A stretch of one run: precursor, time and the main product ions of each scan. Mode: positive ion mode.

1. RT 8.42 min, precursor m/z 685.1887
s above 30% of base peak: 149.0452, 223.0657, 225.0424, 266.9985, 281.0530, 285.0106, 299.0616, 355.0689, 359.0266, 371.1006, 429.0892, 430.0908
m 10-30%: 91.0570, 147.0687, 167.0555, 191.0057, 207.0334, 208.0354, 209.0123, 224.0632, 226.0453, 227.0210, 248.9891, 268.9877, 269.9801, 287.0071, 341.0176, 356.0709, 360.0316, 361.0264, 372.1043, 373.0940, 431.0928, 445.1158, 666.6375
w below 10%: 324.9880

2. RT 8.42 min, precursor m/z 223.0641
s above 30% of base peak: 113.9417, 142.9680, 178.9638, 191.0015, 207.0343, 208.0302, 209.0112, 210.0177
m 10-30%: 96.9372, 109.1001, 115.9422, 118.9999, 122.0664, 128.9274, 161.1290, 175.9790, 176.9926, 180.9854, 187.1448, 195.1506, 211.0121, 214.9890
w below 10%: 207.1382

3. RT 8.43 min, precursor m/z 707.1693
s above 30% of base peak: 707.1691
w below 10%: 149.0445, 167.0545, 191.0006, 191.9990, 207.0320, 209.0187, 217.0224, 224.0621, 225.0409, 226.0444, 227.0455, 266.9980, 267.9964, 285.0056, 286.0074, 297.0844, 299.0639, 300.0659, 301.0606, 343.0143, 355.0751, 356.0751, 357.0709, 361.0334, 365.1368, 371.0876, 372.1087, 373.1013, 378.0771, 429.0967, 430.0947, 431.0911, 432.0949, 447.1222, 504.1262

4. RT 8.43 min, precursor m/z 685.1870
s above 30% of base peak: 149.0439, 207.0285, 223.0630, 225.0434, 266.9997, 285.0108, 299.0605, 355.0720, 356.0740, 357.0705, 359.0300, 371.1004, 429.0927, 430.0896, 445.1211
m 10-30%: 91.0582, 167.0567, 191.0010, 224.0638, 226.0479, 268.9795, 281.0485, 286.0247, 298.0881, 341.0220, 360.0314, 361.0244, 372.1036, 373.0844, 431.0923, 446.1204, 667.6547
w below 10%: 248.9913, 250.9647, 287.0173, 666.6454

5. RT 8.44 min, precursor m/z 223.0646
s above 30% of base peak: 155.9738, 223.0654
m 10-30%: 85.0721, 94.0629, 96.9370, 114.9528, 117.9687, 125.0699, 137.9651, 153.9625, 178.9566, 180.9397, 191.0018, 191.9966, 192.9855, 194.9976, 195.8314, 207.0302, 209.0132
w below 10%: 171.9801, 200.9762, 217.9626

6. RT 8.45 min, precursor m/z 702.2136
s above 30% of base peak: 223.0656, 225.0491, 281.0516, 283.0338, 297.0897, 299.0652, 355.0728, 371.1068, 372.1057, 373.0970, 429.0924
m 10-30%: 90.9767, 147.0642, 148.0714, 149.0429, 207.0290, 211.0208, 223.0202, 248.9893, 267.0013, 267.9993, 282.0543, 285.0104, 286.0139, 356.0826, 357.0670, 359.0309, 360.0304, 374.0925, 406.7011, 430.0890, 431.0811, 445.1433, 494.6990, 698.4037, 699.4322

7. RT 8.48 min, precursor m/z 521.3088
s above 30% of base peak: 521.3075
m 10-30%: 132.9876, 351.2141
w below 10%: 149.0437, 179.0031, 182.0854, 185.0410, 188.9199, 190.9013, 191.0689, 194.0890, 195.1006, 203.0276, 214.9932, 216.0632, 227.1292, 230.8428, 232.0278, 255.0913, 273.9311, 278.8601, 279.0308, 281.0498, 292.1627, 298.7877, 313.2206, 336.7988, 365.8476, 378.1665, 381.7652, 393.2025, 397.1311, 433.0683, 472.7749, 476.3951, 477.4010

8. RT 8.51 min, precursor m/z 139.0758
s above 30% of base peak: 116.9717, 139.0734
m 10-30%: 83.0569, 93.0689, 95.0863, 96.8949, 118.9674, 125.9602

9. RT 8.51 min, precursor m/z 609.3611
s above 30% of base peak: 609.3643
w below 10%: 97.0668, 119.0066, 124.0851, 126.0654, 129.0387, 148.0728, 169.0445, 175.1336, 183.0664, 190.9044, 191.0666, 233.1766, 243.9187, 246.9476, 253.1518, 264.8721, 269.0179, 288.0546, 295.0526, 308.1525, 319.1810, 335.2333, 355.0721, 365.1509, 380.2284, 389.7433, 401.2898, 403.1835, 426.8472, 442.3110, 442.7011, 449.0771, 485.9330, 488.1243, 497.2463

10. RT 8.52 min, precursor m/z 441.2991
s above 30% of base peak: 441.3032
m 10-30%: 113.0601, 123.0409, 123.1159, 138.0674, 151.0271, 167.0375, 177.1270, 189.0153, 190.0416, 195.0009, 197.0850, 249.1069, 277.1117, 297.1304, 315.1534, 358.9009, 367.2119, 379.1707
w below 10%: 155.0691, 241.0487, 266.0231, 358.9727, 403.9247

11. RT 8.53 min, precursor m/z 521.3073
s above 30% of base peak: 521.3079
m 10-30%: 439.1975, 490.8310
w below 10%: 87.0461, 114.0225, 122.9254, 131.0792, 140.0391, 158.0077, 182.9919, 187.1022, 188.0153, 188.9094, 190.9055, 224.0688, 225.0440, 239.0781, 239.1723, 240.8398, 245.0316, 263.1164, 279.1586, 281.0520, 290.8336, 293.0655, 300.1469, 301.0781, 326.2876, 337.1818, 350.7863, 359.0391, 461.3249, 499.5367, 516.0084, 517.9651, 518.4465

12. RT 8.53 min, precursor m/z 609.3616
s above 30% of base peak: 609.3671
m 10-30%: 141.0941
w below 10%: 108.0855, 115.9789, 117.9606, 178.0581, 178.9956, 185.0793, 198.9750, 199.0884, 214.0412, 223.1637, 233.0367, 240.1036, 245.0275, 250.2213, 255.1225, 272.1800, 284.0020, 285.8112, 287.1206, 308.8413, 313.1933, 318.9755, 321.8064, 331.1451, 360.1770, 361.7990, 369.1585, 418.1451, 450.7516, 504.6795, 530.2333, 532.6465, 589.3522, 607.3117

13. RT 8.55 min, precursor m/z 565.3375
s above 30% of base peak: 565.3370
m 10-30%: 283.2884, 310.3110
w below 10%: 80.9467, 81.0696, 116.9623, 119.9576, 139.0367, 151.1177, 165.0942, 169.0547, 170.0498, 171.1327, 177.1062, 183.0673, 210.0052, 221.1857, 227.0897, 251.0365, 266.8056, 281.0195, 281.3046, 282.2801, 299.2892, 309.3244, 327.3446, 347.2354, 352.0957, 383.0750, 412.7539, 453.1116, 488.6732, 493.2428, 519.3394, 563.3612, 563.4015

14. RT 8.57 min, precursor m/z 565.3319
s above 30% of base peak: 310.3140, 565.3373
m 10-30%: 299.2977
w below 10%: 79.0541, 113.0751, 155.0295, 155.0686, 155.1069, 170.0591, 179.1446, 182.9818, 184.0670, 196.1087, 202.8686, 207.0171, 214.0754, 227.1311, 238.0589, 246.0701, 247.2486, 251.1304, 259.0309, 282.2630, 300.2912, 311.3165, 327.3327, 356.9824, 358.7938, 365.1284, 433.2133, 453.2145, 477.2778, 498.8642, 547.5475, 561.2433, 562.4047

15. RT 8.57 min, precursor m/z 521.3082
s above 30% of base peak: 521.3062
m 10-30%: 190.9059, 191.1782, 214.8933, 241.1122, 390.8338
w below 10%: 115.0728, 116.9549, 127.0161, 165.1660, 178.0447, 183.0798, 187.0110, 187.1154, 189.0197, 191.0249, 223.0385, 225.0407, 225.0789, 257.0742, 298.0822, 299.0553, 301.8815, 334.7709, 344.9550, 347.1877, 352.7988, 356.8094, 357.1378, 363.1817, 449.0908, 479.4041, 493.4506, 508.5833, 519.2960, 519.4016

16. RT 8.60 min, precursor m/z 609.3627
s above 30% of base peak: 609.3620
m 10-30%: 111.1143
w below 10%: 97.0673, 123.0443, 161.0105, 164.9077, 169.0898, 176.1406, 184.8870, 185.0827, 187.9954, 190.9047, 197.0795, 197.1081, 208.0682, 244.1649, 253.1111, 293.1602, 305.8654, 309.1199, 341.0163, 347.2514, 352.1754, 352.9964, 359.1728, 362.9523, 365.9624, 368.1562, 375.1570, 445.0697, 483.9339, 496.3370, 501.7000, 564.3522, 590.6252, 593.3455

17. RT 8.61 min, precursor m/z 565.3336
s above 30% of base peak: 565.3333
m 10-30%: 282.2805
w below 10%: 90.9752, 97.1044, 99.0436, 103.0776, 109.0671, 159.0485, 165.9810, 184.0743, 214.0795, 227.0283, 235.1016, 237.1044, 263.2491, 265.2486, 266.0141, 268.8267, 269.2614, 281.2997, 293.2873, 299.3090, 301.1323, 303.8349, 309.3327, 310.3160, 311.3100, 327.3316, 337.1047, 349.8242, 360.7182, 363.1751, 488.9334, 503.3293, 523.9440, 548.6841

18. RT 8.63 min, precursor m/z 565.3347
s above 30% of base peak: 310.3078, 565.3368
m 10-30%: 281.2970, 299.3052
w below 10%: 112.0111, 122.9737, 153.0529, 154.8258, 154.9946, 170.0589, 190.9005, 194.0144, 204.1107, 219.2097, 221.0365, 227.0919, 260.2086, 260.8880, 268.2590, 280.8969, 281.1723, 282.2822, 283.2879, 286.0251, 312.3083, 327.1506, 327.3337, 337.0982, 342.8522, 353.2278, 395.3630, 449.6960, 479.1212, 509.1729, 535.2308, 536.6703

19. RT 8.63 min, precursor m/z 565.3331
s above 30% of base peak: 565.3361
m 10-30%: 310.3096, 310.3305
w below 10%: 95.0822, 151.0433, 157.0882, 158.0910, 190.0056, 190.9038, 209.8803, 243.0013, 247.2409, 251.1112, 251.2369, 265.1063, 265.2520, 266.2804, 275.1052, 281.3044, 282.2545, 282.2794, 282.8321, 287.1489, 299.3050, 300.2783, 300.3061, 301.1804, 302.8492, 308.3012, 309.3289, 311.3101, 315.1760, 365.1652, 392.1669, 396.3874, 454.2037

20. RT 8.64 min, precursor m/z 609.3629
s above 30% of base peak: 609.3616
w below 10%: 75.0284, 83.0849, 93.0393, 99.0795, 101.0650, 112.0282, 115.0342, 119.0925, 124.0852, 137.1081, 162.9068, 209.1588, 216.9978, 225.0577, 228.1006, 237.0731, 242.0583, 285.0094, 287.1098, 295.1190, 308.2910, 327.1410, 331.1689, 348.1346, 355.0642, 393.0010, 418.1177, 429.0740, 429.2098, 442.3140, 467.3570, 531.2539, 550.6813, 563.3494, 589.3179

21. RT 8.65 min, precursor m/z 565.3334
s above 30% of base peak: 565.3372
m 10-30%: 282.2821, 309.3281, 327.3282
w below 10%: 115.9548, 122.0304, 126.0593, 130.9556, 131.0878, 140.0375, 165.1630, 171.1026, 190.8961, 196.0737, 215.9923, 221.1176, 228.0241, 230.2055, 233.1242, 237.2338, 246.8404, 252.8934, 281.3004, 283.2972, 286.2944, 310.3138, 315.8044, 328.3542, 337.1308, 339.1388, 435.2888, 443.7945, 528.4656, 548.5671, 563.2612, 563.5137

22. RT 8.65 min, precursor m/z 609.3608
s above 30% of base peak: 609.3613
m 10-30%: 101.0995, 195.1570, 537.2750
w below 10%: 87.0408, 102.0623, 123.0428, 129.9931, 141.0910, 177.0862, 187.1129, 189.0073, 189.1287, 191.9062, 192.9013, 209.0130, 233.1489, 233.1830, 251.8360, 262.8218, 263.0877, 271.0953, 277.8146, 297.0781, 307.8769, 310.8192, 311.1441, 329.1667, 339.1718, 371.1046, 413.3833, 441.2911, 464.3143, 514.6960, 519.7978, 603.0198

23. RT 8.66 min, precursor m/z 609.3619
s above 30% of base peak: 609.3616
w below 10%: 77.9325, 80.9469, 85.0989, 90.9746, 99.0520, 108.0852, 117.0899, 128.9962, 152.1489, 163.9095, 163.9423, 183.0656, 190.9028, 194.1075, 203.1478, 215.1456, 232.0608, 234.1892, 253.1084, 265.2450, 267.1185, 267.9167, 280.1581, 316.9463, 322.2113, 325.3071, 366.1578, 385.3371, 387.1379, 387.7334, 416.3170, 511.2188, 561.0220, 607.4074, 607.5794

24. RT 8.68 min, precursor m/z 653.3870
s above 30% of base peak: 337.1039, 653.3830
m 10-30%: 83.0854, 311.3019
w below 10%: 83.0464, 87.0351, 95.0843, 115.0722, 123.0434, 147.1150, 171.0594, 177.0871, 182.0916, 183.0611, 186.1636, 193.0768, 211.9068, 214.2231, 232.0987, 247.2416, 253.0897, 265.2473, 265.2786, 272.1235, 279.2538, 309.8430, 311.1477, 314.7554, 316.6789, 338.1023, 341.1466, 341.7467, 349.8379, 362.1393, 363.2446, 390.7470

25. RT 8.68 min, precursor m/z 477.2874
s above 30% of base peak: 124.0450, 147.1215, 236.0547, 252.0470, 253.0462, 254.0432, 289.1779, 352.3396, 365.1691
m 10-30%: 84.9356, 105.0710, 121.0076, 125.0981, 138.9103, 153.0701, 156.0148, 184.9881, 193.0913, 208.9072, 211.0956, 249.1113, 252.8894, 282.0529, 319.1392, 364.1890, 369.1517, 383.1869, 388.7906, 419.2454, 439.3636, 443.1838, 451.9854, 463.2239, 475.3103, 475.3665, 475.4135

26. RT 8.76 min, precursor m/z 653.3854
s above 30% of base peak: 337.1052, 653.3911
m 10-30%: 311.2922, 338.1053
w below 10%: 83.0821, 87.0413, 95.0893, 115.0706, 121.1014, 137.0563, 155.1826, 175.1304, 185.1451, 189.9784, 190.9039, 199.0495, 221.1346, 226.9986, 265.2470, 266.2456, 271.1009, 282.2744, 290.8377, 312.2944, 316.0267, 339.1423, 341.1619, 402.9854, 411.1784, 441.4913, 472.4870, 478.3035, 501.2714, 541.2792, 580.6781, 583.3956

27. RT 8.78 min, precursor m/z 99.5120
s above 30% of base peak: 88.0042, 97.0088, 98.0082
m 10-30%: 79.0012, 93.0015
w below 10%: 79.9966, 83.9380, 84.9942, 88.0455, 89.0028

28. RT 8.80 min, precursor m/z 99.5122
s above 30% of base peak: 88.0037, 97.0094
m 10-30%: 78.9973, 98.0060
w below 10%: 79.9985, 83.9373, 89.0032

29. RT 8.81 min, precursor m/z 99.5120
s above 30% of base peak: 88.0048, 97.0091
m 10-30%: 78.9981, 98.0094
w below 10%: 83.9980, 89.0012, 91.0069, 93.0022

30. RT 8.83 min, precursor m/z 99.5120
s above 30% of base peak: 88.0033, 97.0084
m 10-30%: 78.9970, 89.0024, 98.0061
w below 10%: 83.9984, 92.9483

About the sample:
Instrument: maXis
Run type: blank
Project: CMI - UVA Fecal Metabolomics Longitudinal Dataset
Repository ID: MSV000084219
